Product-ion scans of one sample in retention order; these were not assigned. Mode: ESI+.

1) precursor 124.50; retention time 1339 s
55.054 : 1882, 58.063 : 1578, 59.049 : 9999, 60.044 : 2337, 65.038 : 6264, 72.081 : 1754, 73.063 : 6235, 77.038 : 5078, 78.039 : 1294, 79.052 : 3327, 80.051 : 1343, 91.053 : 2422, 92.049 : 1355, 93.055 : 3388, 103.051 : 1178, 106.063 : 2220, 107.069 : 4372, 108.079 : 5869, 109.009 : 4687, 109.073 : 2230, 111.063 : 1179, 114.091 : 2174, 115.051 : 1781, 118.083 : 4443, 120.079 : 1227, 121.029 : 3423, 121.088 : 1961, 122.095 : 5654

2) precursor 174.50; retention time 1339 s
57.069 : 1045, 59.049 : 579, 65.039 : 462, 73.064 : 829, 77.037 : 532, 79.053 : 718, 81.068 : 496, 91.054 : 718, 93.062 : 716, 102.091 : 1682, 106.070 : 475, 107.081 : 498, 115.055 : 699, 117.061 : 565, 130.065 : 938, 133.099 : 716, 135.106 : 1592, 149.023 : 2080, 149.125 : 676, 152.140 : 618, 156.079 : 826, 157.087 : 801, 158.097 : 1111, 158.152 : 9999, 159.156 : 1374, 170.097 : 746, 171.096 : 746, 172.106 : 788

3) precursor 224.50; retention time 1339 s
67.053 : 2124, 69.069 : 1398, 77.038 : 1653, 79.054 : 2610, 81.069 : 2058, 91.053 : 2145, 93.069 : 3957, 95.084 : 2246, 105.069 : 1421, 107.084 : 2522, 109.099 : 1429, 119.085 : 1754, 121.100 : 2512, 131.086 : 1686, 133.100 : 1752, 135.079 : 2226, 135.116 : 2905, 145.102 : 2013, 149.023 : 7460, 149.095 : 1534, 153.089 : 1423, 163.146 : 3657, 177.127 : 1432, 205.158 : 9999, 206.163 : 2185, 207.173 : 2593, 219.176 : 1708, 220.180 : 2402

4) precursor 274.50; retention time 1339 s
57.070 : 560, 67.055 : 431, 69.070 : 243, 71.086 : 274, 81.070 : 498, 95.086 : 517, 107.085 : 232, 109.101 : 291, 119.087 : 202, 121.030 : 374, 121.104 : 278, 123.117 : 253, 133.104 : 284, 135.118 : 347, 149.024 : 9999, 150.028 : 1723, 158.156 : 606, 201.050 : 301, 205.088 : 666, 245.228 : 271, 251.204 : 244, 255.232 : 213, 256.301 : 474, 263.240 : 439, 270.281 : 3252, 271.285 : 746

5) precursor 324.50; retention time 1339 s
69.069 : 1605, 81.070 : 1777, 95.084 : 1971, 97.101 : 1343, 109.099 : 1396, 121.100 : 2182, 123.114 : 1299, 133.100 : 1800, 139.110 : 2049, 147.080 : 1867, 185.117 : 3813, 239.238 : 1777, 241.178 : 3164, 253.249 : 2170, 270.278 : 2116, 281.246 : 9999, 282.251 : 2234, 299.255 : 1755, 301.137 : 1924, 307.258 : 1676, 308.277 : 1477, 309.212 : 1371, 312.362 : 8442, 313.271 : 8715, 314.276 : 1863, 315.249 : 3357, 316.263 : 1561, 321.280 : 1814

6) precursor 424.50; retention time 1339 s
133.091 : 2639, 171.136 : 7626, 195.123 : 3108, 283.262 : 8788, 284.266 : 1976, 363.324 : 2414, 385.304 : 3701, 387.322 : 8241, 388.324 : 3044, 389.340 : 4516, 391.335 : 4536, 393.317 : 3183, 401.341 : 3781, 403.353 : 8412, 404.360 : 2468, 405.342 : 9999, 406.339 : 2193, 407.336 : 3156, 411.324 : 8232, 412.327 : 3264, 413.339 : 7470, 414.337 : 3195, 415.353 : 9657, 416.355 : 3447, 417.331 : 3730, 419.326 : 4948, 420.333 : 2478, 421.337 : 5029

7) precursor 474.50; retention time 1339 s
133.097 : 1091, 223.169 : 2347, 239.151 : 1233, 263.238 : 1549, 283.175 : 959, 283.264 : 1615, 291.234 : 1315, 349.345 : 1053, 397.348 : 1957, 405.372 : 1001, 413.340 : 971, 415.358 : 9999, 416.363 : 3816, 429.337 : 976, 431.353 : 1361, 433.369 : 8769, 434.373 : 4419, 435.373 : 1346, 439.359 : 988, 447.348 : 2505, 449.363 : 1445, 451.376 : 1553, 452.383 : 981, 457.364 : 1496, 465.368 : 1826, 469.387 : 5663, 470.393 : 2702, 471.393 : 1159

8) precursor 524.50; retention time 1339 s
223.168 : 1243, 279.232 : 1226, 281.051 : 1556, 347.295 : 1487, 391.358 : 2009, 405.298 : 1470, 457.398 : 1251, 465.372 : 2605, 467.388 : 2141, 475.383 : 1137, 483.385 : 2250, 485.398 : 2944, 499.377 : 1855, 501.393 : 9999, 502.396 : 4209, 503.408 : 8344, 504.413 : 3545, 505.420 : 2275, 507.342 : 5507, 508.348 : 2607, 509.350 : 1601, 515.372 : 1351, 517.386 : 3986, 518.390 : 1916, 519.402 : 4235, 520.407 : 1824, 521.418 : 8910, 522.422 : 4909

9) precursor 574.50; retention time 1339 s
279.232 : 2622, 377.342 : 2685, 503.412 : 1839, 517.373 : 1330, 519.404 : 1351, 521.421 : 5009, 522.426 : 1932, 523.435 : 1505, 539.432 : 1882, 545.421 : 1197, 550.629 : 6415, 551.365 : 1450, 551.632 : 3044, 553.389 : 2910, 554.392 : 1288, 555.345 : 4863, 556.346 : 1680, 557.359 : 7768, 558.365 : 3044, 559.376 : 6054, 559.468 : 2771, 560.382 : 1455, 560.475 : 1874, 561.411 : 9999, 562.414 : 3430, 563.427 : 4816, 564.432 : 1998, 569.412 : 1199

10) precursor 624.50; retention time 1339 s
307.265 : 5312, 309.281 : 4921, 355.072 : 5288, 573.454 : 4475, 575.469 : 5029, 589.445 : 3501, 591.463 : 4965, 601.390 : 5981, 603.407 : 7197, 603.537 : 6005, 605.425 : 9999, 606.449 : 8632, 607.456 : 8163, 608.450 : 4704, 609.459 : 8632, 610.187 : 6703, 611.185 : 4585, 611.427 : 5693, 612.186 : 3960, 613.443 : 8061, 614.450 : 4545, 615.345 : 5805, 615.448 : 8627, 616.443 : 4777, 617.357 : 3393, 617.462 : 7524, 619.470 : 6635, 620.447 : 5620

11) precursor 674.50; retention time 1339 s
184.072 : 1522, 307.263 : 2010, 309.278 : 1387, 381.147 : 895, 439.201 : 774, 495.265 : 2375, 496.268 : 971, 551.326 : 2702, 552.329 : 1271, 607.388 : 3547, 608.394 : 1609, 650.463 : 2724, 651.458 : 3029, 652.445 : 1260, 653.426 : 826, 654.434 : 850, 655.419 : 1114, 657.407 : 859, 659.430 : 966, 661.393 : 2695, 662.391 : 797, 663.450 : 9999, 664.455 : 5068, 665.452 : 2081, 666.445 : 846, 671.416 : 1874, 672.426 : 736, 672.521 : 1538

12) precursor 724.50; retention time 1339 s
184.074 : 9999, 185.079 : 959, 307.263 : 1330, 309.279 : 1147, 311.296 : 917, 663.455 : 1417, 701.409 : 3066, 701.562 : 5375, 702.419 : 1844, 702.560 : 3393, 703.408 : 1237, 703.573 : 2959, 704.474 : 1349, 704.570 : 1507, 705.479 : 1434, 706.524 : 1232, 707.480 : 2285, 708.506 : 1272, 709.450 : 1312, 715.440 : 3652, 716.439 : 2790, 716.551 : 2169, 717.449 : 1982, 717.557 : 1084, 718.453 : 917, 719.492 : 851, 721.507 : 2558, 722.528 : 998

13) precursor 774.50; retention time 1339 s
184.073 : 9999, 311.295 : 1526, 495.411 : 1180, 752.517 : 1357, 753.520 : 1492, 755.609 : 1326, 756.555 : 6430, 757.553 : 3586, 758.234 : 1234, 758.558 : 2093, 759.249 : 1422, 759.456 : 4646, 760.469 : 2153, 760.590 : 1841, 761.516 : 2262, 761.590 : 1543, 762.541 : 2357, 765.538 : 1959, 766.542 : 1982, 766.691 : 1199, 767.550 : 3210, 768.494 : 1599, 768.558 : 1529, 769.553 : 2553, 769.671 : 1185, 770.495 : 1337, 770.571 : 1317, 771.528 : 1874

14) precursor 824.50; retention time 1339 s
133.086 : 460, 157.123 : 979, 184.073 : 2666, 311.294 : 1019, 761.452 : 533, 785.458 : 485, 800.587 : 514, 801.598 : 613, 803.499 : 1066, 804.545 : 1515, 805.540 : 2041, 806.041 : 582, 806.569 : 9999, 807.579 : 5366, 808.576 : 2440, 809.574 : 1354, 810.553 : 518, 811.537 : 535, 813.605 : 1170, 814.591 : 971, 815.586 : 743, 816.556 : 495, 817.558 : 925, 818.516 : 698, 819.539 : 604, 820.525 : 3137, 821.526 : 1855, 822.538 : 1767

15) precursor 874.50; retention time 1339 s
311.292 : 1586, 575.508 : 1432, 577.521 : 1198, 599.507 : 1276, 601.518 : 1133, 603.532 : 4333, 604.538 : 2004, 605.551 : 872, 850.568 : 1323, 851.076 : 861, 851.550 : 9999, 852.554 : 6113, 853.565 : 3252, 854.554 : 2184, 855.569 : 1636, 856.588 : 1082, 857.524 : 839, 859.699 : 774, 860.557 : 864, 863.566 : 1576, 864.584 : 1042, 865.536 : 775, 868.525 : 1489, 869.556 : 1046, 870.602 : 2386, 871.585 : 3703, 872.082 : 2228, 872.580 : 1975

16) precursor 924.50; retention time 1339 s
298.992 : 1498, 311.294 : 2263, 491.372 : 3315, 625.521 : 1922, 627.535 : 5371, 901.524 : 9999, 902.523 : 6860, 903.531 : 4260, 903.584 : 2544, 904.557 : 4636, 905.522 : 1905, 906.256 : 1695, 906.579 : 1748, 907.560 : 2956, 909.536 : 2455, 910.553 : 1506, 911.447 : 2666, 911.606 : 2717, 912.447 : 1603, 913.429 : 1612, 914.456 : 1904, 914.645 : 4482, 915.033 : 2412, 915.622 : 5688, 916.108 : 4223, 916.598 : 5375, 917.555 : 2112, 922.510 : 1570

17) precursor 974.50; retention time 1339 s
307.265 : 1858, 309.285 : 1687, 491.372 : 2563, 523.262 : 2361, 525.257 : 1803, 545.305 : 2065, 950.582 : 1589, 951.446 : 1666, 951.575 : 9999, 952.558 : 3488, 953.556 : 3271, 954.611 : 6303, 955.541 : 1825, 955.642 : 2812, 957.632 : 3808, 958.679 : 2279, 959.626 : 5336, 960.141 : 1527, 960.627 : 4592, 963.475 : 2900, 964.462 : 1527, 965.501 : 3435, 967.529 : 2132, 969.101 : 1604, 969.647 : 2903, 971.531 : 1763, 971.608 : 2068, 972.687 : 2442

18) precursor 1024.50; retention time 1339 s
469.391 : 9999, 507.344 : 5532, 508.372 : 3239, 519.403 : 3637, 521.423 : 4011, 523.433 : 2671, 539.433 : 3259, 543.405 : 2900, 555.350 : 2568, 557.369 : 5527, 559.388 : 3496, 561.411 : 3513, 563.419 : 2954, 577.386 : 9965, 579.381 : 3645, 1000.709 : 4926, 1001.656 : 3581, 1002.647 : 3188, 1003.464 : 2705, 1003.665 : 4311, 1006.584 : 3454, 1011.559 : 3095, 1013.648 : 2839, 1017.145 : 3222, 1017.650 : 3964, 1018.689 : 9467, 1019.715 : 4101, 1021.611 : 4101

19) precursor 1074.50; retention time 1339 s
517.383 : 3115, 521.427 : 5912, 555.348 : 5844, 556.460 : 4477, 557.365 : 4240, 559.374 : 5366, 561.423 : 9999, 575.373 : 4050, 577.385 : 8368, 579.378 : 4187, 580.408 : 3051, 615.318 : 4448, 615.366 : 4848, 1052.690 : 4111, 1055.256 : 3061, 1055.716 : 3603, 1058.657 : 4099, 1058.993 : 3069, 1059.464 : 4641, 1062.673 : 5673, 1063.727 : 6533, 1064.678 : 5317, 1065.638 : 4819, 1066.715 : 6376, 1067.660 : 9457, 1068.637 : 6220, 1068.736 : 4314, 1070.819 : 2934

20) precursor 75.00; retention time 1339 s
51.022 : 662, 52.028 : 395, 53.002 : 1654, 53.037 : 1722, 54.035 : 222, 55.052 : 427, 56.047 : 203, 58.028 : 394, 58.063 : 489, 58.870 : 676, 59.049 : 9999, 59.867 : 602, 60.044 : 4245, 61.031 : 1605, 63.996 : 316, 65.038 : 933, 69.044 : 2407, 70.046 : 307, 70.064 : 970, 72.047 : 644, 72.080 : 491, 73.066 : 439

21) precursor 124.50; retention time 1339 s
51.022 : 1196, 58.065 : 2234, 59.048 : 9999, 60.043 : 1905, 65.038 : 5527, 69.070 : 1784, 72.080 : 5375, 73.064 : 3955, 77.038 : 4221, 79.054 : 3623, 80.049 : 1499, 91.052 : 3798, 92.049 : 1688, 93.057 : 3508, 100.075 : 1161, 103.050 : 1266, 106.063 : 2212, 107.072 : 2248, 108.079 : 4309, 109.009 : 3481, 109.075 : 3020, 114.092 : 1605, 117.062 : 1252, 118.085 : 4902, 120.080 : 1930, 121.027 : 2741, 121.086 : 2597, 122.095 : 6913

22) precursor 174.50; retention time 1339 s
57.070 : 1062, 59.049 : 534, 73.064 : 1373, 81.069 : 576, 91.053 : 518, 92.049 : 520, 93.056 : 531, 95.084 : 545, 102.091 : 1305, 105.070 : 759, 107.082 : 792, 130.064 : 571, 133.094 : 578, 135.110 : 1438, 149.023 : 2245, 149.119 : 539, 151.112 : 552, 152.140 : 824, 156.079 : 743, 157.077 : 548, 158.096 : 1498, 158.153 : 9999, 159.157 : 1356, 162.090 : 518, 163.037 : 1053, 170.096 : 1343, 171.095 : 668, 172.103 : 956

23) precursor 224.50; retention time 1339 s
55.055 : 1377, 67.055 : 1824, 79.055 : 1749, 81.071 : 1446, 91.054 : 1557, 93.070 : 2671, 95.085 : 1656, 107.085 : 2025, 119.086 : 1913, 121.102 : 1584, 131.086 : 2069, 133.103 : 1492, 135.081 : 1417, 135.117 : 2868, 141.003 : 1797, 145.101 : 1557, 149.024 : 9384, 149.097 : 1410, 159.067 : 1767, 161.132 : 1383, 163.148 : 3313, 177.132 : 1449, 205.161 : 9999, 206.165 : 2893, 207.173 : 1940, 217.107 : 1601, 219.175 : 1913, 220.184 : 2408

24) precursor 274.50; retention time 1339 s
55.055 : 269, 57.070 : 654, 67.054 : 495, 69.071 : 308, 71.086 : 440, 81.070 : 640, 83.086 : 263, 95.086 : 638, 97.103 : 260, 107.086 : 266, 109.102 : 294, 121.028 : 390, 121.100 : 342, 123.117 : 274, 133.097 : 339, 135.117 : 319, 137.132 : 311, 149.023 : 9999, 150.025 : 1517, 158.154 : 598, 201.047 : 257, 205.085 : 547, 251.200 : 280, 255.230 : 253, 256.297 : 468, 263.233 : 362, 270.279 : 3464, 271.282 : 788

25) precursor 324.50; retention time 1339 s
57.071 : 1898, 67.055 : 1500, 69.070 : 2020, 81.071 : 1898, 95.086 : 1907, 109.101 : 1604, 121.101 : 1991, 133.100 : 1775, 139.112 : 1990, 147.078 : 1488, 151.102 : 1531, 185.116 : 3032, 241.182 : 3564, 245.225 : 1808, 263.232 : 1605, 281.246 : 9999, 282.248 : 2536, 299.256 : 1553, 304.290 : 1708, 307.260 : 1988, 312.362 : 7543, 313.273 : 9159, 313.360 : 1699, 314.277 : 2435, 315.246 : 2231, 316.264 : 1433, 319.286 : 1440, 322.219 : 1478

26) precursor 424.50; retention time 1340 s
133.095 : 2491, 166.086 : 2345, 171.136 : 6435, 195.122 : 3779, 283.261 : 8691, 363.321 : 3918, 375.320 : 2387, 385.315 : 3413, 387.326 : 9364, 388.324 : 3432, 389.338 : 5371, 391.334 : 4023, 393.318 : 2446, 401.334 : 4895, 403.352 : 7514, 405.341 : 9330, 406.337 : 2793, 407.331 : 5239, 411.324 : 8427, 412.327 : 2632, 413.338 : 7543, 414.340 : 2281, 415.354 : 9999, 416.359 : 2267, 417.333 : 2954, 419.322 : 5405, 420.337 : 2673, 421.331 : 4260

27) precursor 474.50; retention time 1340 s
133.097 : 1056, 223.171 : 2001, 239.152 : 1017, 263.238 : 1279, 283.264 : 1383, 291.234 : 1396, 349.347 : 926, 367.360 : 1100, 397.348 : 1687, 405.373 : 1001, 413.340 : 1009, 415.358 : 9999, 416.364 : 4255, 429.340 : 1012, 431.355 : 1156, 433.368 : 8271, 434.373 : 3672, 435.374 : 1110, 447.350 : 2339, 449.363 : 1308, 451.378 : 1509, 457.364 : 1423, 461.349 : 1131, 463.359 : 918, 465.368 : 1576, 467.382 : 933, 469.390 : 5317, 470.394 : 2481

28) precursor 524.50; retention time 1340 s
279.230 : 1474, 281.050 : 1489, 347.293 : 1535, 391.356 : 1975, 405.299 : 1422, 465.372 : 2132, 467.387 : 2330, 483.380 : 1555, 485.398 : 2812, 486.400 : 1254, 493.384 : 1257, 499.376 : 2101, 501.391 : 9789, 502.395 : 4118, 503.406 : 9032, 504.412 : 3921, 505.419 : 2473, 507.342 : 6401, 508.346 : 3176, 509.352 : 1638, 513.350 : 1225, 515.371 : 1567, 517.384 : 4265, 518.393 : 1752, 519.400 : 4436, 520.407 : 2027, 521.416 : 9999, 522.420 : 5454

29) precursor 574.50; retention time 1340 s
279.230 : 3535, 377.339 : 4055, 391.354 : 1781, 503.407 : 3498, 517.376 : 1581, 519.400 : 2002, 521.416 : 8432, 522.422 : 3969, 523.431 : 2490, 539.428 : 3271, 541.441 : 1966, 550.624 : 8217, 551.365 : 1799, 551.628 : 3513, 553.384 : 3088, 555.343 : 4917, 556.346 : 2021, 557.358 : 8925, 558.363 : 4541, 559.375 : 6733, 559.467 : 3298, 560.376 : 2729, 560.471 : 1788, 561.408 : 9999, 561.480 : 1931, 562.419 : 5004, 563.424 : 5873, 564.426 : 2751

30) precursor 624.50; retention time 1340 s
307.262 : 4421, 309.278 : 6767, 355.070 : 3916, 591.464 : 3952, 601.391 : 5703, 601.484 : 4074, 603.409 : 5371, 603.533 : 7040, 604.396 : 3701, 604.538 : 3803, 605.417 : 9999, 606.436 : 7436, 607.443 : 8080, 609.452 : 7592, 610.185 : 5615, 610.460 : 3625, 611.184 : 3579, 611.426 : 4785, 613.444 : 7280, 614.448 : 4333, 615.346 : 5478, 615.447 : 8329, 616.437 : 4687, 617.358 : 4338, 617.458 : 7524, 618.464 : 3654, 619.437 : 9784, 621.415 : 7114

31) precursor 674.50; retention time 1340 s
184.073 : 1393, 307.264 : 1500, 309.280 : 1277, 311.294 : 723, 381.146 : 835, 495.264 : 2763, 496.268 : 1260, 551.328 : 2793, 552.331 : 1410, 607.388 : 3774, 608.397 : 1492, 650.466 : 2160, 651.465 : 2590, 652.469 : 1529, 653.440 : 1247, 655.438 : 879, 659.414 : 1124, 660.422 : 653, 661.397 : 2236, 662.396 : 1135, 663.454 : 9999, 663.944 : 641, 664.458 : 5356, 665.456 : 2529, 666.453 : 1024, 669.415 : 805, 671.411 : 2109, 672.519 : 1814

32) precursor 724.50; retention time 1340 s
184.075 : 9999, 307.264 : 1465, 309.279 : 1179, 311.294 : 1053, 663.452 : 1163, 664.460 : 861, 701.413 : 4204, 701.558 : 6035, 702.415 : 1930, 702.554 : 3376, 703.435 : 1795, 703.572 : 3139, 704.551 : 1622, 705.476 : 1800, 705.586 : 955, 706.519 : 2047, 707.483 : 1622, 708.496 : 1174, 709.484 : 1857, 715.432 : 3296, 716.434 : 1432, 716.553 : 2095, 717.438 : 1258, 717.554 : 1072, 719.465 : 921, 720.502 : 1279, 721.510 : 2025, 722.508 : 1800

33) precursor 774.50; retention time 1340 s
184.073 : 9999, 311.293 : 1909, 521.453 : 1122, 751.415 : 1383, 751.551 : 1236, 753.521 : 2456, 754.523 : 1765, 755.473 : 1478, 756.554 : 7255, 757.558 : 3969, 758.227 : 1644, 758.555 : 3100, 759.466 : 2768, 759.555 : 1372, 760.486 : 2044, 760.573 : 3025, 761.556 : 2408, 762.527 : 1261, 764.529 : 1612, 765.529 : 2101, 766.539 : 2424, 766.698 : 1395, 767.543 : 4033, 768.536 : 3039, 769.557 : 2639, 770.527 : 2893, 771.551 : 1867, 772.529 : 1216

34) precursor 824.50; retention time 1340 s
157.120 : 1135, 184.072 : 3029, 311.291 : 1279, 761.445 : 729, 785.446 : 622, 801.430 : 457, 801.582 : 499, 802.591 : 387, 803.492 : 1749, 804.529 : 2259, 805.535 : 2337, 806.033 : 423, 806.565 : 9999, 807.568 : 5976, 808.570 : 2264, 809.568 : 965, 810.549 : 796, 813.601 : 1310, 814.568 : 711, 815.596 : 904, 816.593 : 538, 817.569 : 1228, 818.008 : 478, 818.535 : 1509, 819.535 : 542, 820.521 : 4411, 821.517 : 2512, 822.527 : 1194

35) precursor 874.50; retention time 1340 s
311.294 : 1700, 575.507 : 1319, 577.517 : 810, 599.494 : 1123, 603.530 : 3886, 604.534 : 1776, 627.527 : 897, 850.574 : 1044, 851.553 : 9999, 852.561 : 6406, 853.552 : 4240, 854.555 : 1869, 855.555 : 1848, 856.597 : 878, 857.529 : 1533, 858.592 : 819, 860.538 : 818, 863.062 : 1326, 863.567 : 1077, 865.548 : 1034, 866.578 : 1427, 867.577 : 864, 868.535 : 929, 869.566 : 1161, 870.563 : 3447, 871.581 : 4924, 872.081 : 2042, 872.572 : 1672

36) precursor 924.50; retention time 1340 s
283.266 : 1187, 298.993 : 1687, 311.292 : 1950, 627.529 : 2095, 628.536 : 1150, 629.545 : 1209, 901.518 : 9999, 902.526 : 5932, 903.517 : 3044, 904.042 : 1378, 904.565 : 1947, 905.543 : 1484, 907.531 : 2549, 908.565 : 1665, 909.542 : 2213, 910.586 : 1986, 911.510 : 2663, 911.612 : 1599, 912.471 : 1565, 913.604 : 1815, 914.534 : 1672, 914.625 : 1955, 915.506 : 1171, 915.618 : 3093, 916.101 : 2885, 916.619 : 2490, 919.658 : 1913, 922.508 : 1211

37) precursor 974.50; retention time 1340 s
469.391 : 2847, 505.333 : 1970, 529.334 : 2902, 951.574 : 9999, 952.569 : 7199, 953.592 : 5173, 954.609 : 5670, 955.649 : 4592, 956.625 : 2718, 957.632 : 3053, 958.533 : 2364, 958.674 : 3056, 959.630 : 7819, 960.147 : 4406, 960.642 : 2544, 962.584 : 2641, 963.469 : 5536, 964.474 : 4597, 964.662 : 2889, 965.599 : 2723, 968.612 : 3165, 969.624 : 1962, 970.105 : 2474, 970.619 : 3326, 971.593 : 4699, 971.705 : 1792, 972.430 : 2054, 972.588 : 2564

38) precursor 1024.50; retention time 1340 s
469.382 : 3886, 521.414 : 3335, 559.376 : 4885, 561.414 : 3977, 577.391 : 6323, 1000.685 : 4250, 1001.660 : 3537, 1002.340 : 4580, 1002.655 : 8139, 1003.069 : 3523, 1004.664 : 4799, 1005.603 : 4802, 1006.629 : 9740, 1008.620 : 4631, 1009.594 : 3562, 1011.181 : 3537, 1011.530 : 6064, 1012.497 : 4602, 1013.583 : 5873, 1014.631 : 4619, 1014.722 : 3215, 1017.655 : 6059, 1018.675 : 9286, 1019.675 : 9999, 1020.695 : 4665, 1021.596 : 6806, 1022.616 : 4118, 1022.720 : 5205

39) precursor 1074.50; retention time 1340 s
521.419 : 2483, 561.410 : 3581, 577.383 : 2946, 615.325 : 2812, 617.360 : 2922, 1050.632 : 3947, 1051.686 : 4277, 1053.612 : 2737, 1053.739 : 4560, 1054.575 : 2900, 1055.625 : 4594, 1060.629 : 3354, 1061.602 : 3676, 1062.493 : 3969, 1062.683 : 3076, 1063.625 : 3054, 1063.721 : 2749, 1064.613 : 2617, 1064.717 : 3369, 1065.252 : 2751, 1065.641 : 9999, 1066.620 : 4924, 1067.617 : 8627, 1067.713 : 6611, 1068.659 : 6318, 1068.783 : 3225, 1069.681 : 3398, 1072.739 : 2761

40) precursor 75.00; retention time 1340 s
51.023 : 312, 53.000 : 1510, 53.037 : 1005, 55.052 : 342, 56.049 : 360, 59.048 : 9999, 60.044 : 2995, 61.034 : 921, 65.037 : 388, 67.052 : 334, 69.043 : 1878, 70.064 : 848, 72.081 : 245

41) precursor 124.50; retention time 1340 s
51.022 : 1460, 59.048 : 9999, 59.069 : 1373, 60.043 : 2903, 65.038 : 7568, 67.047 : 1946, 72.081 : 1771, 73.064 : 6323, 77.038 : 4270, 78.033 : 1946, 79.051 : 3110, 80.049 : 1996, 89.059 : 1521, 91.054 : 2929, 92.050 : 1366, 93.057 : 3737, 104.052 : 1304, 106.067 : 2954, 107.073 : 3064, 108.079 : 5253, 109.011 : 3642, 109.073 : 1981, 110.015 : 1592, 118.086 : 4853, 120.080 : 1979, 121.031 : 2510, 121.085 : 2186, 122.096 : 5986

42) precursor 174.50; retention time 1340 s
55.054 : 763, 57.070 : 1182, 73.065 : 1262, 77.041 : 621, 79.055 : 649, 91.056 : 626, 93.063 : 1037, 95.087 : 665, 102.093 : 1683, 109.101 : 876, 121.031 : 620, 130.067 : 688, 133.089 : 967, 135.104 : 1310, 149.024 : 2500, 152.145 : 857, 154.073 : 634, 156.083 : 932, 157.090 : 801, 158.098 : 1363, 158.155 : 9999, 159.078 : 855, 159.159 : 1942, 163.043 : 700, 163.124 : 669, 164.142 : 723, 170.097 : 1401, 172.111 : 1063

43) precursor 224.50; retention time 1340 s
67.054 : 1828, 69.070 : 1915, 79.054 : 2372, 81.069 : 2369, 93.068 : 2705, 95.085 : 2427, 107.085 : 2531, 109.103 : 1561, 119.085 : 1776, 121.102 : 2524, 131.085 : 2085, 133.101 : 2583, 135.079 : 1523, 135.117 : 2666, 145.102 : 1600, 149.024 : 9999, 149.096 : 2041, 159.068 : 1864, 160.078 : 1492, 163.147 : 4802, 177.055 : 2491, 203.145 : 1787, 205.159 : 7494, 206.160 : 1855, 207.170 : 2444, 214.090 : 1692, 219.174 : 3044, 220.179 : 2932

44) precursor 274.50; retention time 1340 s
57.070 : 610, 67.055 : 348, 69.070 : 233, 71.086 : 312, 81.070 : 523, 83.086 : 206, 93.070 : 218, 95.086 : 556, 107.087 : 226, 109.100 : 259, 121.027 : 334, 121.100 : 280, 133.098 : 235, 135.117 : 302, 149.023 : 9999, 150.025 : 1205, 156.136 : 203, 158.153 : 699, 161.133 : 227, 201.048 : 352, 205.086 : 535, 245.226 : 238, 251.197 : 219, 256.300 : 668, 263.235 : 272, 270.279 : 3530, 271.175 : 236, 271.281 : 840

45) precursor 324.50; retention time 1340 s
57.069 : 1366, 69.069 : 1711, 81.068 : 1993, 83.085 : 1380, 95.085 : 1637, 111.116 : 1465, 121.099 : 1369, 123.114 : 1633, 133.098 : 1221, 147.079 : 1188, 161.130 : 1181, 185.117 : 3237, 241.179 : 2189, 245.226 : 1485, 263.236 : 2419, 270.277 : 1380, 281.246 : 9999, 282.251 : 2269, 299.258 : 1640, 304.296 : 1654, 306.278 : 1409, 307.264 : 1496, 312.360 : 7641, 313.271 : 7646, 313.358 : 1308, 314.271 : 1432, 315.250 : 2440, 319.280 : 1913

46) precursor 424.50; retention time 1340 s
120.080 : 2480, 133.092 : 3112, 166.086 : 2829, 171.137 : 6518, 195.121 : 3603, 283.262 : 8876, 363.323 : 3186, 375.320 : 2719, 385.311 : 3618, 387.325 : 8261, 388.323 : 2231, 389.337 : 4235, 391.339 : 4526, 401.339 : 4426, 403.342 : 8017, 405.349 : 9564, 406.346 : 2768, 407.341 : 3235, 411.326 : 5995, 412.329 : 3127, 413.338 : 5502, 415.354 : 9999, 416.356 : 2447, 417.336 : 2413, 419.339 : 4455, 420.336 : 2890, 421.333 : 4162, 422.349 : 2126

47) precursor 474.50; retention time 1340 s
133.096 : 1050, 223.168 : 2199, 239.149 : 917, 263.236 : 1133, 283.261 : 1774, 291.231 : 1233, 349.344 : 1191, 367.356 : 1367, 397.344 : 1384, 411.325 : 937, 413.341 : 1204, 415.356 : 9999, 416.359 : 3772, 429.336 : 1157, 431.351 : 1321, 433.365 : 8354, 434.372 : 3486, 435.372 : 1042, 439.354 : 947, 447.347 : 2331, 449.361 : 1617, 451.373 : 1570, 457.359 : 1197, 463.362 : 1019, 465.368 : 1660, 467.377 : 958, 469.387 : 5615, 470.392 : 2766

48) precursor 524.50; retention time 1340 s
223.168 : 1214, 279.230 : 1291, 281.050 : 1359, 347.293 : 1631, 391.356 : 2107, 405.296 : 1285, 407.312 : 1315, 465.370 : 1671, 467.385 : 2534, 483.381 : 1540, 485.398 : 2798, 499.374 : 1954, 501.391 : 8061, 502.397 : 4885, 503.405 : 9174, 504.411 : 4043, 505.420 : 2425, 507.342 : 6054, 508.346 : 3125, 509.347 : 1660, 513.348 : 1265, 515.372 : 1244, 517.385 : 3879, 518.389 : 1391, 519.402 : 4052, 520.407 : 1765, 521.416 : 9999, 522.420 : 5942

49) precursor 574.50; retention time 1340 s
279.230 : 2578, 377.340 : 3003, 503.407 : 1511, 521.417 : 4250, 522.421 : 1611, 523.433 : 1235, 539.428 : 1953, 541.447 : 1234, 550.628 : 6464, 551.364 : 1614, 551.631 : 3005, 552.391 : 1168, 553.381 : 2350, 555.344 : 4257, 556.346 : 1426, 557.358 : 6943, 558.363 : 3276, 559.374 : 5668, 559.466 : 2842, 560.381 : 2413, 560.472 : 1841, 561.408 : 9999, 562.413 : 4189, 563.426 : 5097, 564.424 : 2037, 569.393 : 1406, 570.403 : 1247, 571.346 : 1145

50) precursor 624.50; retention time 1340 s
307.262 : 5087, 309.280 : 8178, 355.071 : 4902, 573.450 : 4453, 575.461 : 4353, 591.462 : 6000, 601.386 : 5956, 601.466 : 3798, 603.401 : 8290, 603.537 : 7387, 605.422 : 9999, 606.448 : 8295, 607.439 : 9486, 608.437 : 5014, 609.456 : 7812, 610.183 : 7665, 611.186 : 4812, 611.430 : 5698, 612.184 : 3867, 613.441 : 8525, 615.343 : 6479, 615.443 : 8505, 616.438 : 4858, 617.453 : 8485, 618.456 : 4519, 619.453 : 9652, 620.412 : 3847, 621.413 : 4941

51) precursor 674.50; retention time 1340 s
184.073 : 1186, 307.260 : 1162, 309.276 : 1140, 311.292 : 651, 439.201 : 785, 495.266 : 2281, 496.270 : 807, 551.325 : 2546, 552.326 : 1133, 607.388 : 3481, 608.394 : 1954, 650.463 : 1972, 651.461 : 2578, 652.452 : 1535, 653.417 : 847, 655.406 : 1115, 658.480 : 604, 659.434 : 880, 660.435 : 560, 661.397 : 1852, 662.405 : 1084, 663.450 : 9999, 664.454 : 4592, 665.450 : 2092, 666.454 : 873, 670.508 : 610, 671.409 : 1730, 672.519 : 1117

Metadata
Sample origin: Homo sapiens
Acquired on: TripleTOF 5600+
Study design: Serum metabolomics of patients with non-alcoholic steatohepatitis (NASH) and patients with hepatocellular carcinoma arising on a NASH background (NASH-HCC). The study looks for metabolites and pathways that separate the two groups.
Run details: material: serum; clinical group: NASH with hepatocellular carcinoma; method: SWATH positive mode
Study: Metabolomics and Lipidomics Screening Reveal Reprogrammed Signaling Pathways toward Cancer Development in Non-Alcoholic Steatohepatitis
